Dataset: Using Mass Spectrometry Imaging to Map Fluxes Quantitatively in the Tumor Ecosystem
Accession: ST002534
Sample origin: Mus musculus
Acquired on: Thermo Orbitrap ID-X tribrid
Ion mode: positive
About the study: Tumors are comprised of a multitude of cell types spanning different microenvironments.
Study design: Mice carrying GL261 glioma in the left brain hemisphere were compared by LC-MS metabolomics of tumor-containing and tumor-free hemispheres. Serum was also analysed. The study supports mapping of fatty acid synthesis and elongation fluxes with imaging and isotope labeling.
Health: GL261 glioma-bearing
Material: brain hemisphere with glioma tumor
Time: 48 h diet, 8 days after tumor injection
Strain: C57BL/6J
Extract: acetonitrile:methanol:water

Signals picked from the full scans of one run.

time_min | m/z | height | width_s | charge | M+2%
13.82 | 312.850 | 6.1e3 | 14 | - | -
13.82 | 72.081 | 6.1e3 | 30 | - | -
13.82 | 112.050 | 5.1e3 | 10 | - | -
13.82 | 99.055 | 3.9e3 | 16 | - | -
13.82 | 274.860 | 3.5e3 | 18 | - | -
13.82 | 642.767 | 3.4e3 | 12 | - | -
13.82 | 146.165 | 3.4e3 | 20 | - | -
13.82 | 161.050 | 3.2e3 | 12 | - | -
13.82 | 548.723 | 2.9e3 | 8 | - | -
13.82 | 334.832 | 2.2e3 | 10 | - | -
13.82 | 78.009 | 2.1e3 | 40 | - | -
13.86 | 428.847 | 2.3e4 | 12 | - | -
13.86 | 296.847 | 1.6e4 | 12 | - | -
13.86 | 488.785 | 1.2e4 | 10 | - | -
13.86 | 88.112 | 1.1e4 | 26 | - | -
13.86 | 89.060 | 6.3e3 | 30 | - | -
13.86 | 86.060 | 5.3e3 | 24 | - | -
13.86 | 510.767 | 5.2e3 | 10 | - | -
13.86 | 147.113 | 3.3e3 | 22 | - | -
13.86 | 492.785 | 2.6e3 | 10 | - | -
13.86 | 470.803 | 2.5e3 | 12 | - | -
13.86 | 143.039 | 2.3e3 | 18 | - | -
13.86 | 352.842 | 2.2e3 | 14 | - | -
13.86 | 450.818 | 2.0e3 | 12 | - | -
13.86 | 105.070 | 1.8e3 | 24 | - | -
13.89 | 173.478 | 5.3e4 | 8 | - | -
13.89 | 214.927 | 4.7e4 | 28 | - | -
13.89 | 412.873 | 3.6e4 | 12 | - | -
13.89 | 257.978 | 2.4e4 | 133 | - | -
13.89 | 450.829 | 2.3e4 | 10 | - | -
13.89 | 258.891 | 2.2e4 | 12 | - | -
13.89 | 472.811 | 1.7e4 | 8 | - | -
13.89 | 144.928 | 1.5e4 | 10 | - | -
13.89 | 275.988 | 1.5e4 | 125 | - | -
13.89 | 141.051 | 1.4e4 | 16 | - | -
13.89 | 198.950 | 1.3e4 | 8 | - | -
13.89 | 280.873 | 1.2e4 | 14 | - | -
13.89 | 390.891 | 1.1e4 | 14 | - | -
13.89 | 352.926 | 9.3e3 | 46 | - | -
13.89 | 318.829 | 8.5e3 | 8 | - | -
